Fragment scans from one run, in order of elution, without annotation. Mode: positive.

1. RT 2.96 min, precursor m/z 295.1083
{"mzs": [105.036, 120.045, 122.064, 130.063, 132.045, 144.099, 146.070, 148.078, 158.085, 165.103, 170.114, 171.056, 172.057, 174.079, 179.111, 188.099, 198.080, 201.066, 216.117, 222.134, 230.079, 231.148, 231.957, 233.067, 248.097, 251.125, 257.090, 261.119, 277.098, 277.192, 278.101, 279.074, 279.183, 293.119, 293.139, 295.108], "intensities": [2.2, 6.0, 2.8, 2.7, 7.5, 1.9, 2.3, 2.6, 2.1, 2.2, 2.4, 13.2, 3.0, 2.2, 2.5, 2.4, 3.1, 1.9, 2.3, 2.1, 2.1, 1.9, 2.4, 2.8, 1.9, 1.9, 2.8, 1.9, 53.8, 1.9, 12.2, 1.9, 3.7, 2.4, 2.3, 100.0]}

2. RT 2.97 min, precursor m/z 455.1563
{"mzs": [96.058, 109.038, 155.046, 170.088, 182.095, 210.097, 224.107, 225.101, 227.119, 238.089, 241.093, 251.119, 253.097, 254.076, 255.113, 256.099, 267.114, 279.109, 283.109, 284.114, 290.121, 298.107, 299.115, 301.116, 302.116, 307.106, 325.119, 326.123, 349.167, 350.147, 375.150, 393.156, 394.156, 395.161, 437.150, 455.154], "intensities": [6.8, 13.8, 50.8, 5.9, 4.8, 5.2, 5.8, 9.0, 10.2, 4.6, 8.9, 8.8, 8.5, 5.5, 29.8, 7.7, 4.8, 6.2, 14.3, 7.3, 6.0, 25.2, 5.2, 31.4, 5.9, 10.2, 43.4, 8.5, 7.5, 5.2, 8.1, 100.0, 13.7, 5.0, 6.7, 14.6]}

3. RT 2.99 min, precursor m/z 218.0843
{"mzs": [75.025, 103.019, 124.074, 125.092, 128.076, 132.100, 133.033, 134.060, 135.096, 140.067, 152.076, 161.069, 162.082, 170.081, 171.080, 172.077, 173.114, 173.139, 174.078, 176.931, 183.072, 187.088, 199.056, 201.119, 205.036, 212.950, 213.069, 214.111, 218.083], "intensities": [7.9, 15.2, 27.5, 10.4, 7.9, 5.1, 20.6, 13.9, 5.1, 6.0, 8.5, 11.4, 11.7, 35.8, 14.6, 36.1, 7.6, 14.6, 100.0, 8.5, 7.0, 8.5, 9.2, 7.0, 8.5, 16.5, 5.7, 6.6, 53.1]}

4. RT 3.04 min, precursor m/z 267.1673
{"mzs": [77.030, 116.106, 123.073, 128.073, 136.041, 139.123, 143.065, 148.074, 152.062, 162.113, 167.064, 180.082, 187.048, 189.121, 195.082, 196.094, 206.179, 209.167, 211.096, 214.133, 220.076, 223.081, 223.180, 224.121, 224.183, 225.135, 228.122, 236.080, 248.090, 249.102, 249.194, 250.088, 252.109, 262.198, 264.102, 267.167], "intensities": [2.3, 2.8, 2.2, 4.1, 2.5, 2.8, 2.8, 2.6, 2.6, 2.0, 3.2, 2.1, 2.4, 2.4, 2.4, 2.0, 2.5, 1.8, 2.8, 1.9, 2.4, 2.1, 8.6, 2.0, 2.7, 3.7, 2.5, 1.9, 5.5, 24.5, 2.8, 3.4, 2.2, 2.5, 2.6, 100.0]}

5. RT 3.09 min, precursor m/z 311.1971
{"mzs": [85.030, 86.097, 96.086, 112.084, 114.056, 123.076, 126.016, 133.086, 134.059, 135.088, 138.093, 140.108, 152.139, 155.154, 159.084, 166.123, 178.153, 180.139, 184.132, 191.117, 191.152, 198.150, 199.186, 207.156, 211.078, 221.201, 222.204, 223.211, 225.170, 227.115, 239.206, 249.128, 287.121, 309.136, 309.228, 311.195], "intensities": [1.7, 5.0, 1.6, 4.6, 2.1, 2.0, 1.7, 1.8, 3.1, 3.1, 4.0, 1.8, 2.7, 2.1, 1.5, 2.2, 2.1, 1.7, 2.2, 3.9, 1.7, 30.9, 1.8, 2.7, 1.6, 46.5, 6.3, 2.0, 2.4, 1.9, 3.5, 1.9, 1.7, 2.6, 6.6, 100.0]}

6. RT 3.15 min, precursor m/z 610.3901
{"mzs": [87.044, 89.059, 133.085, 177.112, 221.139, 265.165, 591.359, 592.362, 593.365, 608.385, 610.392], "intensities": [3.1, 28.2, 32.7, 12.4, 3.1, 3.4, 45.7, 13.3, 3.8, 100.0, 6.4]}

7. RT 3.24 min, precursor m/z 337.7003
{"mzs": [87.045, 89.058, 90.060, 122.062, 133.085, 136.072, 144.076, 152.068, 161.064, 166.091, 168.999, 177.113, 188.104, 189.041, 196.084, 199.125, 207.051, 210.124, 221.138, 221.184, 232.133, 235.140, 276.165, 277.093, 283.172, 293.139, 294.151, 308.145, 315.160, 318.060, 321.120, 329.188, 336.177], "intensities": [31.8, 98.0, 15.3, 12.9, 37.3, 17.5, 74.5, 11.0, 16.4, 100.0, 10.1, 18.9, 31.2, 15.9, 24.1, 13.1, 17.3, 10.7, 25.2, 9.9, 15.9, 10.4, 25.8, 38.6, 12.3, 19.7, 11.5, 12.9, 67.1, 12.6, 14.5, 30.1, 18.6]}

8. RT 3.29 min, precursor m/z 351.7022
{"mzs": [84.082, 85.085, 89.058, 120.085, 122.064, 131.069, 133.085, 140.031, 144.076, 166.091, 173.079, 175.090, 177.113, 178.110, 188.103, 200.098, 210.116, 217.104, 221.137, 252.095, 254.142, 265.170, 267.137, 283.172, 284.174, 335.178, 336.126, 350.196], "intensities": [7.5, 5.1, 100.0, 2.9, 6.2, 4.3, 65.5, 4.5, 43.0, 51.0, 3.2, 4.0, 27.5, 2.9, 16.5, 3.7, 19.0, 4.7, 11.3, 3.1, 3.7, 4.0, 3.0, 6.3, 4.8, 4.0, 7.2, 4.4]}

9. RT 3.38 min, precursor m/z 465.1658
{"mzs": [167.070, 196.075, 197.081, 212.103, 213.101, 214.074, 225.077, 226.076, 227.079, 227.118, 228.088, 239.093, 240.099, 241.098, 242.105, 244.095, 255.113, 256.120, 267.087, 283.108, 284.113, 285.117, 301.118, 302.125, 303.126, 315.152, 343.148, 356.137, 385.151, 403.166, 429.145, 446.169, 447.148, 448.155, 463.252, 465.167], "intensities": [6.5, 8.1, 7.1, 10.0, 6.6, 6.9, 61.9, 10.9, 16.8, 8.8, 8.3, 11.6, 9.0, 21.0, 8.3, 6.6, 27.0, 22.6, 29.8, 8.1, 31.8, 10.1, 78.0, 100.0, 13.9, 10.8, 9.4, 6.5, 17.2, 14.0, 9.7, 16.2, 25.0, 14.0, 8.2, 31.4]}

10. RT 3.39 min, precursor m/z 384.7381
{"mzs": [80.054, 87.043, 89.059, 90.061, 102.068, 103.040, 107.067, 111.072, 124.082, 131.072, 133.085, 134.088, 146.094, 155.099, 164.105, 168.107, 175.095, 177.112, 178.116, 199.127, 200.106, 200.141, 217.137, 221.140, 243.154, 327.202, 362.222, 371.227, 377.730, 382.244], "intensities": [19.6, 9.1, 96.8, 5.4, 23.1, 2.3, 3.1, 7.3, 21.8, 4.6, 100.0, 9.5, 10.6, 34.5, 4.0, 8.5, 3.5, 58.7, 4.5, 6.5, 2.1, 2.3, 2.1, 11.5, 3.7, 2.0, 2.3, 2.0, 2.1, 2.2]}

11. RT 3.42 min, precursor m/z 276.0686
{"mzs": [80.055, 86.100, 87.097, 108.043, 109.051, 110.032, 110.059, 114.953, 125.004, 129.044, 140.016, 141.018, 142.012, 146.091, 151.063, 152.069, 153.073, 158.060, 170.026, 171.156, 176.142, 182.025, 183.028, 198.153, 199.137, 202.048, 205.067, 205.110, 206.166, 211.150, 214.070, 225.873, 228.124, 234.057, 235.097, 276.067], "intensities": [2.7, 2.4, 2.6, 3.8, 12.0, 2.4, 12.1, 2.1, 13.0, 2.1, 100.0, 4.8, 4.9, 2.4, 11.3, 64.5, 5.3, 2.3, 3.1, 2.3, 2.2, 44.7, 6.7, 2.5, 2.4, 3.7, 2.4, 3.1, 2.5, 2.6, 2.9, 2.1, 2.2, 4.1, 2.3, 64.2]}

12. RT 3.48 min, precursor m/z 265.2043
{"mzs": [76.055, 88.075, 112.109, 117.068, 126.090, 128.111, 146.072, 147.115, 173.951, 176.140, 198.157, 205.164, 206.171, 207.164, 208.167, 213.162, 214.167, 215.177, 225.158, 230.191, 235.174, 236.181, 244.093, 244.181, 245.187, 252.180, 256.199, 265.204], "intensities": [1.0, 3.0, 1.2, 1.2, 1.1, 0.9, 1.0, 0.7, 0.9, 1.0, 6.6, 2.3, 4.1, 9.4, 1.0, 0.7, 1.8, 3.8, 0.7, 0.7, 19.0, 2.1, 0.9, 28.4, 3.3, 0.8, 1.7, 100.0]}

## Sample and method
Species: Homo sapiens
Mass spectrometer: maXis
Study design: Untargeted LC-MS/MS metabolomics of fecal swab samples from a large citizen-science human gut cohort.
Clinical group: unhealthy (not otherwise specified)
Material: feces
Extract: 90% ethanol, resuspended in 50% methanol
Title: AmericanGut3K dataset
